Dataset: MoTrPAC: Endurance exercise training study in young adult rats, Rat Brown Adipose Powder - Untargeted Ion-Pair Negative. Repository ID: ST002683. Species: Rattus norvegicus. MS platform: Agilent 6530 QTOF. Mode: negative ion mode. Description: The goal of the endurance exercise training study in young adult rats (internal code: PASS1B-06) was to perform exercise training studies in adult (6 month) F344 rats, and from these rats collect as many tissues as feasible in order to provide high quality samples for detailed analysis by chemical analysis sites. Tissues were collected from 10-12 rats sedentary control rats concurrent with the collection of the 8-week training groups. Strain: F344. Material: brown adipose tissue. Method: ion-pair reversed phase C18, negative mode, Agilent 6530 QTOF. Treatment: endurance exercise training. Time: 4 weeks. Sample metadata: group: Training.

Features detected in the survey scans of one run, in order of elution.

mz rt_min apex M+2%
1181.583 6.90 2.8e3 -
1123.090 6.90 2.5e3 -
180.813 6.90 2.1e3 -
153.042 6.90 2.1e3 -
997.986 6.91 1.1e4 65
665.968 6.91 6.8e3 -
667.022 6.91 4.7e3 -
740.922 6.91 4.6e3 -
228.063 6.91 4.5e3 -
177.006 6.91 4.1e3 -
1133.583 6.91 3.9e3 -
737.926 6.91 2.9e3 -
197.026 6.91 2.7e3 -
358.933 6.91 2.5e3 -
431.891 6.91 2.4e3 -
179.017 6.91 2.4e3 -
742.924 6.91 2.1e3 -
1062.014 6.93 1.0e4 31
1001.994 6.93 9.7e3 26
338.013 6.93 9.4e3 -
495.004 6.93 9.4e3 -
1059.010 6.93 8.8e3 29
476.000 6.93 8.6e3 -
748.965 6.93 7.8e3 -
498.024 6.93 7.7e3 -
190.989 6.93 6.8e3 -
690.953 6.93 6.6e3 46
936.048 6.93 6.0e3 -
734.942 6.93 4.0e3 65
995.988 6.93 3.9e3 -
1019.965 6.93 3.5e3 -
520.010 6.93 3.4e3 -
1056.000 6.93 2.8e3 -
1074.975 6.93 2.5e3 -
508.019 6.93 2.5e3 -
459.899 6.93 2.3e3 -
346.242 6.93 2.2e3 -
754.981 6.95 8.1e3 -
1077.981 6.95 5.5e3 -
1099.956 6.95 4.0e3 -
